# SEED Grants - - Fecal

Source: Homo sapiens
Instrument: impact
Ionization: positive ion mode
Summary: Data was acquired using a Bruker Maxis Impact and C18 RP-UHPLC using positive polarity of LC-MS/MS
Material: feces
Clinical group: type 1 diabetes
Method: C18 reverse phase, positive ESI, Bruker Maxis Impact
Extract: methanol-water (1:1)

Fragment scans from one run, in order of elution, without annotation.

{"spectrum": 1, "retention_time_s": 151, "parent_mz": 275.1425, "peaks": [[70.0663, 226], [80.0492, 25], [92.0501, 395], [93.0589, 28], [95.0605, 59], [105.0708, 26], [107.0513, 37], [108.0453, 697], [110.0608, 74], [120.0583, 28], [120.0816, 45], [122.0728, 78], [123.0801, 48], [124.0881, 999], [125.0727, 40], [130.0670, 27], [132.0812, 149], [156.0133, 519], [159.0916, 27], [178.0871, 32], [184.0785, 47], [186.0353, 140], [202.0885, 26], [204.0462, 548], [210.1515, 26], [213.1166, 234], [273.1322, 45], [275.1448, 47]]}

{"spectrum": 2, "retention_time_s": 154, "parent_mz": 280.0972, "peaks": [[65.0399, 19], [80.0497, 18], [81.0458, 11], [92.0501, 360], [93.0542, 36], [95.0615, 56], [107.0611, 24], [108.0453, 616], [109.0487, 53], [110.0606, 53], [120.0570, 23], [122.0727, 85], [123.0789, 41], [124.0881, 999], [125.0726, 43], [125.0911, 98], [156.0134, 485], [157.0157, 44], [158.0105, 27], [186.0356, 148], [187.0386, 14], [196.0886, 12], [204.0464, 610], [205.0484, 70], [206.0436, 28], [213.1159, 204], [214.1190, 35], [280.0976, 25]]}

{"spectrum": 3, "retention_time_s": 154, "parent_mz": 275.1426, "peaks": [[70.0659, 182], [92.0503, 384], [93.0592, 14], [95.0609, 51], [108.0455, 553], [110.0611, 74], [120.0569, 29], [122.0725, 72], [123.0802, 44], [124.0883, 999], [125.0732, 45], [128.0720, 20], [130.0661, 16], [132.0823, 111], [146.0639, 16], [156.0130, 348], [156.0829, 34], [174.0582, 18], [178.0895, 20], [183.0793, 22], [184.0768, 54], [186.0360, 118], [196.0895, 16], [202.0913, 25], [204.0467, 435], [213.1156, 201], [273.1282, 24], [275.1434, 29]]}

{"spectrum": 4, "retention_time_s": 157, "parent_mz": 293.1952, "peaks": [[81.0705, 180], [84.0812, 122], [95.0864, 43], [99.0463, 68], [101.0237, 64], [102.0922, 699], [105.0708, 41], [107.0497, 51], [123.0465, 34], [123.1181, 549], [124.1245, 48], [128.1089, 94], [139.0414, 37], [145.0076, 50], [145.0511, 695], [146.0552, 45], [162.0763, 47], [188.9545, 48], [190.9503, 36], [193.1395, 65], [202.1097, 999], [203.1131, 129], [228.1269, 65], [231.0755, 68], [232.9810, 49], [276.0736, 189], [277.0788, 78], [291.1786, 38]]}

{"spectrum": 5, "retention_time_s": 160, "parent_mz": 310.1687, "peaks": [[84.0810, 39], [96.0426, 20], [119.0508, 77], [120.0859, 26], [130.0870, 22], [132.0795, 25], [134.0631, 22], [136.0769, 25], [147.0459, 103], [151.0423, 25], [151.0831, 23], [164.0498, 23], [175.0409, 271], [176.0438, 29], [179.0725, 25], [193.1364, 30], [207.0676, 232], [208.0374, 21], [208.0695, 31], [217.0762, 34], [238.1582, 22], [243.0569, 23], [251.0944, 999], [252.0977, 100], [253.1077, 27], [261.0681, 37], [308.1973, 48], [310.1703, 36]]}

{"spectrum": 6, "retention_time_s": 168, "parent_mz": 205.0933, "peaks": [[84.9601, 107], [98.9762, 59], [100.9917, 465], [104.0337, 114], [113.0369, 148], [117.0413, 109], [119.0027, 526], [124.9926, 61], [126.0452, 258], [133.0223, 58], [135.0505, 87], [137.0138, 294], [139.0538, 391], [143.0038, 63], [145.0182, 470], [148.0578, 159], [155.0252, 85], [161.0118, 95], [161.0667, 516], [163.0297, 999], [174.9834, 64], [179.0261, 68], [181.0397, 670], [183.0795, 229], [187.0303, 57], [189.0455, 307], [197.0138, 63], [205.0955, 77]]}

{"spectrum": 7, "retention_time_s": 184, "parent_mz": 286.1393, "peaks": [[119.0029, 88], [135.0818, 207], [137.0613, 320], [145.0190, 158], [152.0850, 243], [154.0591, 164], [163.0294, 277], [167.0670, 149], [176.0717, 128], [181.0410, 200], [189.0465, 145], [189.0808, 130], [198.0865, 137], [207.0567, 327], [217.0763, 138], [219.0567, 146], [220.0995, 161], [225.0679, 87], [225.1148, 640], [226.1185, 87], [233.0728, 130], [235.0886, 100], [237.0675, 151], [242.1125, 236], [251.0837, 156], [263.0833, 295], [264.1263, 391], [286.1390, 999]]}

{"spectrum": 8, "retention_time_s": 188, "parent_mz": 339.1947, "peaks": [[83.0865, 64], [84.0813, 43], [107.0515, 46], [120.0823, 45], [126.0926, 147], [134.0978, 79], [136.0774, 165], [137.0611, 52], [137.0810, 41], [144.1037, 60], [151.0777, 62], [163.0863, 60], [164.0722, 93], [175.1240, 92], [181.0511, 49], [181.0991, 87], [182.0833, 58], [194.1210, 41], [196.0993, 999], [197.0842, 258], [220.1227, 46], [232.0745, 44], [319.1551, 37], [320.1991, 43], [321.1797, 38], [337.1089, 135], [337.1665, 106], [337.2146, 40]]}

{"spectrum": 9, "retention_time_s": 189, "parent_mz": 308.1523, "peaks": [[119.0020, 40], [145.0186, 76], [154.0585, 58], [161.0670, 41], [163.0296, 158], [167.0668, 92], [176.0722, 54], [181.0408, 117], [189.0463, 82], [189.0801, 72], [198.0851, 67], [207.0559, 191], [211.0934, 55], [219.0572, 78], [220.0989, 84], [225.0669, 48], [233.0726, 79], [233.1069, 49], [237.0675, 73], [242.1127, 109], [251.0827, 129], [255.1207, 41], [263.0830, 184], [264.1259, 134], [277.0989, 64], [286.1394, 360], [289.0988, 54], [308.1524, 999]]}

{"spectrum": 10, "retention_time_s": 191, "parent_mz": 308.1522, "peaks": [[100.9920, 54], [119.0019, 57], [139.0533, 54], [145.0184, 77], [154.0592, 67], [161.0668, 80], [163.0303, 209], [167.0677, 133], [181.0403, 148], [189.0453, 111], [189.0807, 98], [198.0857, 95], [207.0564, 282], [211.0934, 53], [219.0565, 117], [220.1003, 83], [225.0677, 63], [233.0729, 100], [233.1091, 57], [237.0667, 84], [242.1115, 95], [251.0829, 151], [263.0830, 212], [264.1265, 147], [277.0994, 93], [286.1387, 337], [289.0986, 65], [308.1524, 999]]}

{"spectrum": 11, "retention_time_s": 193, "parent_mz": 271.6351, "peaks": [[91.0552, 174], [100.9918, 299], [119.0030, 254], [123.0457, 126], [126.0469, 97], [133.1021, 153], [137.0136, 226], [139.0533, 287], [145.0184, 277], [148.0592, 160], [152.0625, 103], [161.0671, 604], [163.0296, 702], [165.0005, 88], [174.0750, 203], [181.0404, 561], [183.0802, 243], [189.0455, 378], [196.0890, 129], [205.0954, 235], [207.0566, 999], [218.1025, 112], [225.0697, 286], [227.1074, 281], [233.0715, 552], [249.1205, 532], [251.0829, 797], [269.1776, 89]]}

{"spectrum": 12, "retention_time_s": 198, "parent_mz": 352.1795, "peaks": [[145.0190, 31], [161.0673, 34], [163.0301, 71], [167.0676, 43], [181.0410, 52], [189.0461, 51], [189.0806, 37], [207.0567, 132], [220.0997, 29], [225.0676, 27], [233.0728, 68], [233.1077, 32], [237.0678, 30], [242.1131, 40], [251.0837, 106], [255.1212, 38], [263.0840, 83], [264.1266, 42], [277.1002, 61], [277.1335, 34], [286.1398, 49], [289.0995, 35], [307.1108, 69], [308.1531, 86], [330.1667, 238], [330.6686, 69], [333.1255, 29], [352.1801, 999]]}

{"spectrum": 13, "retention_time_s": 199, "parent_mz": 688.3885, "peaks": [[687.3857, 999], [687.7346, 16], [687.8268, 9], [688.1286, 15], [688.3890, 410], [688.7391, 8]]}

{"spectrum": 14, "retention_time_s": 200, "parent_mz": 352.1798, "peaks": [[145.0194, 43], [161.0673, 34], [163.0298, 93], [167.0672, 53], [181.0410, 60], [189.0462, 51], [189.0810, 47], [207.0570, 143], [211.0934, 40], [219.0568, 37], [225.0679, 36], [233.0725, 68], [233.1077, 41], [237.0676, 41], [242.1141, 40], [251.0837, 114], [255.1213, 38], [263.0839, 99], [264.1266, 41], [277.0999, 67], [277.1343, 40], [286.1402, 57], [289.1005, 33], [307.1111, 76], [308.1533, 88], [330.1669, 262], [330.6689, 72], [352.1801, 999]]}

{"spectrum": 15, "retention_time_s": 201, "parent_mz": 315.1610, "peaks": [[100.9926, 49], [105.0344, 78], [119.0026, 57], [139.0538, 66], [145.0197, 113], [149.0617, 215], [161.0676, 277], [163.0304, 263], [174.0762, 133], [181.0414, 170], [183.0805, 141], [189.0458, 191], [196.0889, 178], [205.0944, 96], [207.0568, 440], [218.1019, 120], [225.0679, 109], [227.1075, 75], [233.0731, 338], [240.1158, 80], [249.1208, 78], [251.0840, 568], [252.0869, 56], [271.1346, 151], [277.0999, 411], [293.1478, 359], [303.1149, 56], [315.1613, 999]]}

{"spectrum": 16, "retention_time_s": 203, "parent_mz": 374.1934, "peaks": [[89.0607, 30], [145.0193, 24], [161.0673, 22], [163.0303, 51], [167.0671, 31], [181.0407, 33], [189.0463, 39], [189.0809, 27], [207.0573, 95], [233.0728, 57], [242.1131, 22], [251.0839, 89], [255.1213, 27], [263.0839, 61], [264.1271, 30], [277.1005, 63], [277.1343, 28], [286.1402, 31], [289.1004, 26], [299.1473, 29], [307.1107, 52], [308.1534, 31], [321.1271, 23], [330.1673, 69], [351.1375, 33], [352.1806, 214], [352.6825, 83], [374.1938, 999]]}

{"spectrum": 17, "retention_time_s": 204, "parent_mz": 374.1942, "peaks": [[89.0610, 74], [133.0878, 59], [161.0668, 36], [163.0305, 61], [167.0681, 42], [181.0416, 54], [189.0469, 50], [189.0811, 49], [207.0577, 128], [211.0948, 31], [219.0575, 31], [233.0732, 73], [233.1083, 33], [251.0842, 118], [255.1220, 47], [263.0840, 82], [277.1001, 88], [277.1335, 40], [307.1109, 65], [308.1541, 36], [321.1273, 32], [330.1680, 66], [349.1893, 51], [351.1397, 36], [352.1810, 217], [352.6825, 83], [361.1893, 41], [374.1943, 999]]}

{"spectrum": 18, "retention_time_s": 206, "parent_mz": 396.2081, "peaks": [[89.0610, 52], [133.0880, 48], [163.0303, 35], [181.0414, 26], [189.0473, 30], [207.0576, 71], [233.0740, 52], [251.0846, 75], [263.0850, 42], [277.1007, 61], [286.1409, 22], [289.1012, 21], [299.1490, 23], [305.1627, 21], [307.1116, 35], [308.1542, 25], [321.1275, 25], [321.1617, 23], [330.1684, 30], [349.1889, 34], [351.1382, 27], [352.1814, 52], [361.1890, 23], [374.1949, 189], [374.6967, 76], [375.1985, 23], [393.2161, 41], [396.2084, 999]]}

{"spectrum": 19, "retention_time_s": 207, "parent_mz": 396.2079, "peaks": [[89.0610, 82], [133.0881, 71], [163.0309, 37], [181.0416, 25], [189.0469, 34], [207.0575, 80], [233.0737, 55], [251.0843, 83], [255.1223, 25], [263.0852, 49], [277.1009, 63], [277.1356, 27], [286.1412, 25], [299.1490, 28], [305.1626, 28], [307.1118, 43], [317.1627, 26], [321.1278, 28], [321.1622, 25], [330.1675, 26], [349.1890, 49], [351.1384, 28], [352.1811, 55], [361.1893, 37], [374.1948, 201], [374.6971, 80], [393.2162, 62], [396.2084, 999]]}

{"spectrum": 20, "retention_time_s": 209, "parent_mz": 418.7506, "peaks": [[89.0610, 667], [133.0883, 669], [145.0881, 120], [163.0306, 162], [177.1153, 198], [181.0417, 124], [189.0465, 152], [207.0578, 361], [233.0741, 266], [251.0848, 410], [261.1352, 154], [263.0847, 226], [277.1009, 332], [305.1625, 233], [307.1120, 162], [308.1540, 121], [317.1633, 134], [321.1284, 151], [330.1678, 116], [349.1895, 344], [352.1812, 121], [361.1892, 254], [374.1954, 243], [393.2167, 393], [396.2090, 999], [396.7100, 424], [397.2105, 148], [405.2164, 292]]}

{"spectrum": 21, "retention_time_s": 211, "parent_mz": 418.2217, "peaks": [[89.0609, 130], [101.0612, 22], [133.0879, 132], [145.0883, 29], [163.0309, 27], [177.1154, 38], [189.0468, 26], [207.0577, 58], [233.0741, 47], [245.0738, 26], [251.0845, 66], [261.1357, 29], [263.0852, 50], [277.1004, 56], [305.1628, 42], [307.1118, 27], [317.1630, 30], [321.1283, 27], [321.1624, 21], [330.1683, 20], [349.1894, 65], [361.1898, 49], [374.1946, 36], [393.2162, 80], [396.2085, 174], [396.7103, 75], [405.2165, 62], [418.2221, 999]]}

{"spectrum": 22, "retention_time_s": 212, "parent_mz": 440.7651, "peaks": [[89.0610, 894], [101.0611, 149], [133.0884, 999], [145.0884, 206], [177.1153, 340], [207.0576, 210], [217.1082, 113], [233.0748, 187], [251.0851, 253], [261.1357, 185], [263.0847, 96], [277.1012, 250], [299.1464, 217], [305.1629, 334], [317.1601, 229], [321.1276, 130], [349.1898, 464], [350.1928, 96], [361.1903, 267], [393.2165, 524], [394.2206, 116], [396.2086, 164], [405.2169, 376], [418.2223, 808], [418.7243, 320], [419.2261, 154], [437.2438, 409], [438.2473, 103]]}

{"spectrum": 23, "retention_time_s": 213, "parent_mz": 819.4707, "peaks": [[89.0612, 22], [133.0884, 43], [134.0912, 9], [177.1147, 20], [178.1203, 7], [180.1051, 6], [221.1428, 6], [440.2357, 76], [440.7372, 30], [441.2371, 12], [499.2675, 7], [501.2186, 6], [819.4703, 999]]}

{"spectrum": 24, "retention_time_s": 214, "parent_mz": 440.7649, "peaks": [[89.0611, 885], [101.0616, 148], [133.0884, 999], [145.0884, 217], [163.0313, 101], [177.1157, 346], [207.0582, 253], [217.1089, 105], [233.0742, 203], [251.0851, 299], [261.1360, 177], [263.0858, 126], [277.1020, 258], [305.1629, 281], [307.1120, 112], [317.1625, 161], [321.1284, 125], [349.1899, 379], [361.1906, 252], [393.2172, 484], [394.2198, 109], [396.2089, 145], [405.2174, 330], [418.2228, 752], [418.7245, 286], [419.2273, 143], [437.2444, 439], [438.2484, 111]]}

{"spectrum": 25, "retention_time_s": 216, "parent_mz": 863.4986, "peaks": [[89.0615, 20], [133.0886, 42], [134.0917, 11], [177.1158, 20], [178.1189, 5], [221.1431, 6], [462.2506, 20], [462.7537, 8], [842.5192, 5], [843.5256, 5], [860.5479, 5], [863.4985, 999]]}

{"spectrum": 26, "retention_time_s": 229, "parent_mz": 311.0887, "peaks": [[92.0514, 242], [93.0567, 23], [108.0467, 371], [109.0499, 22], [110.0628, 29], [120.0590, 16], [125.0609, 32], [126.0682, 18], [127.0531, 33], [133.0673, 10], [141.0568, 42], [149.0636, 12], [154.0646, 121], [155.0726, 95], [156.0154, 434], [156.0808, 999], [157.0179, 26], [157.0835, 50], [158.0122, 19], [173.0625, 80], [209.0748, 16], [218.0284, 70], [230.0853, 48], [245.1094, 136], [246.1126, 17], [271.1292, 56], [311.0893, 189]]}

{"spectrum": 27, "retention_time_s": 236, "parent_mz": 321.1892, "peaks": [[83.0881, 150], [108.0832, 759], [109.0859, 46], [122.0985, 48], [123.0472, 55], [126.0947, 322], [134.0992, 73], [136.0791, 819], [137.0823, 72], [138.0959, 27], [150.0953, 999], [151.0984, 77], [168.1063, 639], [169.1095, 61], [178.0908, 376], [179.0935, 31], [180.1073, 35], [194.1232, 57], [196.1022, 274], [197.1039, 34], [233.1713, 121], [261.1664, 73], [275.1831, 87], [285.1678, 29], [286.2597, 45], [293.1942, 31], [303.1794, 46], [304.2711, 142]]}

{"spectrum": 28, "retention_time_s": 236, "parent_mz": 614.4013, "peaks": [[87.0457, 34], [89.0617, 215], [133.0893, 377], [145.0891, 49], [177.1168, 142], [180.1066, 60], [194.0860, 42], [301.1631, 112], [329.1575, 71], [343.1737, 175], [344.1815, 386], [345.1851, 85], [393.2198, 41], [437.2461, 53], [468.2613, 999], [469.2647, 382], [470.2680, 75], [481.2736, 67], [486.2723, 52], [493.2751, 35], [525.3002, 69], [569.3281, 57], [581.3303, 37], [593.3486, 621], [594.3514, 321], [595.3543, 64], [611.3587, 76], [612.3592, 48]]}

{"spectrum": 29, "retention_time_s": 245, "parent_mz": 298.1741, "peaks": [[83.0839, 567], [107.0476, 162], [108.0819, 126], [109.0629, 126], [122.0966, 198], [124.0740, 320], [126.0882, 765], [133.1000, 115], [134.0955, 162], [138.0932, 115], [152.0705, 254], [160.0736, 192], [166.0837, 853], [178.0835, 412], [180.1007, 345], [211.0728, 207], [211.1194, 220], [212.1275, 301], [213.1355, 240], [225.1351, 206], [226.1410, 186], [227.1497, 236], [257.1237, 108], [271.1412, 184], [272.1477, 295], [273.1501, 128], [285.1552, 999], [286.1582, 188]]}

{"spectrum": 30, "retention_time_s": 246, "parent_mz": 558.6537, "peaks": [[87.0427, 130], [89.0581, 726], [99.0426, 55], [111.0426, 79], [113.0579, 66], [131.0683, 72], [133.0842, 999], [134.0884, 75], [137.0569, 80], [155.0689, 97], [175.0934, 70], [177.1095, 323], [180.0992, 152], [195.1193, 66], [221.1354, 66], [239.1460, 71], [261.1290, 97], [283.1715, 59], [305.1531, 123], [337.0990, 69], [349.1794, 142], [393.2050, 162], [437.2299, 244], [438.2366, 64], [481.2541, 252], [482.2594, 63], [525.2808, 262], [526.2825, 69]]}

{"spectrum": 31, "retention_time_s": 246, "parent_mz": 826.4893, "peaks": [[87.0428, 118], [89.0582, 496], [131.0688, 80], [133.0837, 999], [134.0878, 75], [155.0689, 68], [175.0944, 54], [177.1098, 430], [180.0992, 49], [221.1357, 111], [239.1454, 68], [243.1206, 47], [283.1696, 70], [305.1532, 53], [327.1980, 71], [331.1703, 75], [349.1801, 70], [371.2215, 58], [375.1971, 59], [393.2057, 75], [415.2472, 55], [437.2307, 98], [463.2450, 57], [481.2554, 91], [525.2798, 122], [569.3065, 96], [595.3348, 58], [613.3313, 62]]}

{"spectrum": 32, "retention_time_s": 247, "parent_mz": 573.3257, "peaks": [[87.0418, 191], [89.0576, 711], [111.0425, 60], [113.0569, 80], [131.0671, 93], [133.0827, 999], [137.0572, 114], [155.0660, 68], [175.0922, 65], [177.1080, 351], [180.0975, 140], [195.1183, 72], [217.0999, 59], [221.1343, 58], [239.1429, 63], [261.1245, 64], [283.1696, 69], [305.1524, 121], [349.1768, 132], [393.2022, 189], [437.2269, 198], [481.2527, 262], [482.2546, 62], [525.2764, 268], [526.2794, 67], [569.3008, 217], [570.3052, 86], [571.3018, 61]]}

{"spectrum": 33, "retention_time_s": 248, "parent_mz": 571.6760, "peaks": [[87.0424, 208], [89.0574, 814], [99.0411, 63], [111.0416, 79], [113.0571, 73], [131.0664, 56], [133.0831, 999], [134.0862, 58], [137.0564, 226], [144.0744, 66], [155.0671, 58], [177.1085, 376], [180.0990, 176], [215.0661, 64], [217.0976, 60], [221.1340, 58], [239.1441, 75], [261.1265, 94], [287.1421, 64], [305.1492, 75], [349.1771, 130], [393.2018, 160], [437.2266, 251], [481.2516, 228], [482.2553, 58], [525.2749, 243], [526.2791, 86], [569.3059, 278]]}

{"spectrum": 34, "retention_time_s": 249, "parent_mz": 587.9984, "peaks": [[87.0415, 168], [89.0570, 675], [131.0665, 65], [133.0824, 999], [134.0860, 77], [137.0562, 100], [144.0727, 54], [155.0659, 62], [177.1078, 387], [180.0971, 201], [221.1331, 95], [239.1426, 75], [283.1690, 66], [287.1435, 53], [299.1314, 89], [305.1487, 110], [327.1934, 59], [349.1725, 99], [393.2012, 158], [437.2242, 220], [466.2198, 216], [467.2287, 59], [481.2486, 241], [482.2500, 54], [525.2726, 281], [526.2761, 59], [569.3010, 181], [570.3022, 67]]}

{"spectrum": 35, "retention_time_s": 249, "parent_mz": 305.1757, "peaks": [[95.0829, 13], [108.0767, 10], [120.0777, 57], [121.0847, 47], [122.0572, 19], [123.0664, 13], [133.0971, 13], [135.0869, 19], [136.0727, 30], [138.0885, 19], [162.0884, 37], [178.1442, 12], [179.1255, 26], [180.0973, 999], [181.1007, 78], [206.1492, 11], [245.1229, 26], [245.1581, 14], [247.0821, 12], [262.2089, 41], [289.2220, 66], [290.2054, 204], [291.2101, 19]]}

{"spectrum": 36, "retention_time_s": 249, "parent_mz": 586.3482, "peaks": [[87.0406, 184], [89.0570, 678], [95.0464, 65], [111.0416, 64], [113.0563, 71], [126.0866, 65], [133.0824, 999], [134.0856, 55], [137.0555, 128], [155.0664, 77], [177.1073, 322], [180.0968, 519], [181.1050, 78], [221.1322, 60], [261.1240, 65], [283.1661, 60], [305.1473, 68], [349.1736, 70], [393.1992, 95], [437.2259, 105], [466.2249, 104], [481.2520, 187], [525.2734, 189], [569.3005, 221], [583.2925, 104], [583.3621, 279], [584.3072, 78], [584.3629, 142]]}

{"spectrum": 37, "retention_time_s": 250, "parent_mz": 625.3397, "peaks": [[89.0568, 20], [126.0869, 21], [133.0820, 27], [180.0966, 120], [289.1468, 26], [301.1454, 103], [302.1502, 20], [303.1603, 22], [329.1399, 47], [343.1549, 123], [344.1625, 294], [345.1656, 66], [377.1610, 60], [466.2197, 55], [467.2235, 46], [468.2351, 999], [469.2387, 338], [470.2418, 55], [484.2295, 25], [502.2396, 47], [539.9896, 39], [591.3011, 31], [593.3146, 705], [594.3181, 313], [595.3212, 58], [622.0093, 299], [623.0140, 73], [625.3371, 24]]}

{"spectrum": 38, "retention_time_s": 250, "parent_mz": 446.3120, "peaks": [[100.0712, 30], [110.0677, 26], [118.0812, 14], [125.0909, 11], [128.0666, 65], [140.1033, 16], [144.0774, 11], [147.1125, 11], [156.0732, 18], [156.0983, 15], [161.0918, 10], [161.1280, 33], [180.0957, 24], [202.0786, 19], [233.0723, 12], [247.0774, 16], [255.2042, 13], [271.1983, 30], [273.2149, 19], [323.1655, 75], [324.1682, 12], [381.2678, 12], [404.2779, 14], [428.3032, 999], [429.3069, 301], [430.3187, 523], [431.3213, 105], [432.3276, 17]]}

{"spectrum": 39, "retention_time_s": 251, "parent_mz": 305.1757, "peaks": [[81.0681, 20], [83.0822, 12], [93.0670, 11], [95.0826, 12], [107.0819, 11], [120.0771, 58], [121.0855, 57], [122.0907, 20], [123.0771, 11], [130.9971, 15], [134.0928, 23], [135.0823, 12], [138.0875, 51], [147.1111, 10], [162.0856, 48], [178.1415, 20], [180.0964, 999], [181.1009, 103], [182.1086, 26], [229.0684, 10], [245.1217, 33], [245.1595, 17], [247.0793, 24], [289.2190, 40], [290.2063, 21], [303.1494, 38]]}

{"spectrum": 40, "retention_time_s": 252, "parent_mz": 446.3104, "peaks": [[100.0716, 30], [107.0816, 11], [110.0661, 11], [128.0661, 145], [135.0754, 10], [140.1016, 22], [147.1126, 14], [151.1065, 15], [156.0726, 10], [156.0974, 14], [159.1111, 10], [161.1270, 39], [180.0958, 26], [247.0783, 19], [255.2031, 26], [271.1965, 35], [273.2113, 34], [293.2005, 13], [323.1645, 28], [404.2795, 11], [428.3017, 861], [429.3044, 293], [430.3170, 999], [431.3205, 224], [432.3235, 16]]}

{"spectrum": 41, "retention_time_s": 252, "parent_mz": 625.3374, "peaks": [[89.0561, 48], [133.0810, 61], [177.1059, 27], [180.0965, 138], [289.1446, 28], [301.1454, 88], [303.1599, 32], [329.1389, 48], [343.1536, 110], [344.1607, 318], [345.1638, 73], [377.1575, 31], [466.2179, 60], [467.2243, 41], [468.2335, 999], [469.2367, 326], [470.2393, 51], [502.2379, 45], [539.9879, 74], [591.2974, 29], [593.3130, 696], [594.3159, 327], [595.3206, 47], [622.0068, 514], [622.3539, 27], [623.0101, 132], [623.3568, 31], [625.3330, 31]]}

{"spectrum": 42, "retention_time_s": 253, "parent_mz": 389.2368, "peaks": [[95.0801, 31], [107.0829, 39], [109.0960, 31], [133.0604, 34], [133.0962, 43], [135.0756, 51], [135.1103, 37], [137.0901, 36], [147.1139, 31], [149.0918, 39], [180.0961, 60], [189.0991, 56], [199.1402, 33], [205.1214, 34], [217.0715, 81], [233.0882, 69], [233.1448, 60], [235.0872, 70], [247.0762, 31], [251.1175, 59], [267.0936, 36], [299.1175, 40], [333.1603, 30], [341.1341, 43], [373.1887, 38], [387.1741, 51], [387.2210, 188], [389.2384, 999]]}

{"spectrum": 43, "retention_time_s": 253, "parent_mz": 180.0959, "peaks": [[91.0524, 101], [106.0611, 152], [107.0681, 100], [120.0763, 999], [121.0835, 704], [134.0904, 68], [162.0843, 67], [163.0968, 44], [180.0952, 225]]}

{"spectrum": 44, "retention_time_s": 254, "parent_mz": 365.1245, "peaks": [[81.0683, 272], [105.0290, 163], [107.0812, 239], [109.0602, 133], [111.0772, 156], [121.0981, 148], [123.0369, 146], [123.0766, 218], [126.0861, 217], [133.0967, 297], [135.0769, 129], [145.0975, 177], [151.1098, 193], [162.0877, 143], [175.1051, 141], [180.0954, 642], [181.0413, 136], [191.1018, 142], [249.1398, 295], [267.1447, 257], [307.1767, 157], [331.2147, 154], [347.2090, 158], [349.1853, 365], [363.1671, 734], [363.1997, 999], [363.2523, 246], [365.1247, 761]]}

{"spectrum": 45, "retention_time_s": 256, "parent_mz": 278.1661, "peaks": [[69.0678, 99], [84.0772, 44], [86.0931, 967], [87.0963, 44], [91.0506, 32], [103.0502, 92], [107.0457, 41], [112.0717, 780], [113.0758, 51], [119.0798, 35], [123.0396, 462], [124.0426, 32], [129.0659, 26], [131.0444, 442], [132.0474, 39], [133.0599, 134], [137.0553, 29], [147.0752, 182], [149.0547, 732], [150.0587, 66], [154.1179, 24], [156.1340, 27], [168.1327, 827], [169.1361, 59], [175.0698, 25], [193.0799, 177], [260.1556, 121], [278.1664, 999]]}

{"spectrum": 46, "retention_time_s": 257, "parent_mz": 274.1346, "peaks": [[69.0670, 53], [86.0933, 408], [99.0397, 36], [103.0501, 62], [105.0658, 80], [107.0435, 49], [112.0714, 421], [115.0505, 221], [119.0444, 44], [119.0804, 44], [123.0399, 512], [131.0448, 292], [133.0602, 214], [143.0444, 168], [147.0388, 221], [147.0747, 69], [149.0550, 289], [151.0938, 94], [152.1024, 93], [161.0540, 241], [162.0567, 40], [168.1330, 357], [171.0389, 151], [189.0482, 999], [190.0524, 91], [193.0798, 83], [260.1560, 49], [274.1354, 239]]}

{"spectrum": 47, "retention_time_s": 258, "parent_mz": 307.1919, "peaks": [[83.0823, 52], [105.0662, 21], [108.0769, 26], [109.0847, 22], [110.0924, 18], [119.0811, 16], [121.0851, 11], [122.0923, 775], [123.0958, 63], [126.0870, 79], [136.1076, 41], [164.1017, 136], [165.0864, 19], [165.1037, 11], [180.0959, 11], [182.1119, 999], [183.1150, 83], [247.1728, 157], [248.1758, 18]]}

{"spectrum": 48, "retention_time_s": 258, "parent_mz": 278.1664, "peaks": [[69.0678, 106], [84.0778, 37], [86.0933, 917], [87.0970, 57], [91.0514, 28], [103.0509, 83], [107.0453, 31], [112.0718, 708], [113.0752, 41], [119.0808, 34], [123.0396, 429], [124.0434, 30], [129.0651, 21], [131.0447, 497], [132.0481, 31], [133.0605, 128], [137.0550, 37], [147.0755, 186], [149.0547, 768], [150.0580, 51], [154.1174, 30], [165.0854, 28], [168.1330, 840], [169.1359, 72], [175.0704, 27], [193.0796, 182], [260.1558, 104], [278.1663, 999]]}

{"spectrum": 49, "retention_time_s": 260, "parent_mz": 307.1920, "peaks": [[83.0825, 46], [105.0660, 19], [108.0767, 28], [109.0843, 21], [110.0926, 17], [119.0815, 16], [121.0847, 10], [122.0924, 778], [123.0959, 65], [126.0872, 81], [136.1075, 41], [164.1020, 145], [165.0862, 20], [165.1039, 13], [180.0957, 10], [182.1120, 999], [183.1149, 88], [247.1728, 167], [248.1755, 19]]}

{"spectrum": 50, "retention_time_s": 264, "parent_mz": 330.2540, "peaks": [[81.0670, 35], [93.0679, 34], [95.0821, 61], [105.0300, 270], [105.0673, 39], [107.0447, 40], [107.0813, 37], [109.0975, 48], [121.0977, 71], [125.0556, 97], [127.1065, 55], [133.0968, 43], [135.1118, 35], [144.1341, 64], [147.1104, 33], [149.0552, 999], [150.0594, 86], [154.1180, 75], [158.1492, 193], [163.1075, 74], [166.1179, 89], [172.1267, 43], [181.1176, 54], [184.1277, 204], [191.1017, 55], [202.1386, 59], [209.1116, 206], [312.2435, 50]]}

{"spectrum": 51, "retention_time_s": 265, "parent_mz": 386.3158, "peaks": [[198.1806, 19], [214.1749, 9], [216.1898, 125], [217.1931, 18], [386.3158, 999]]}
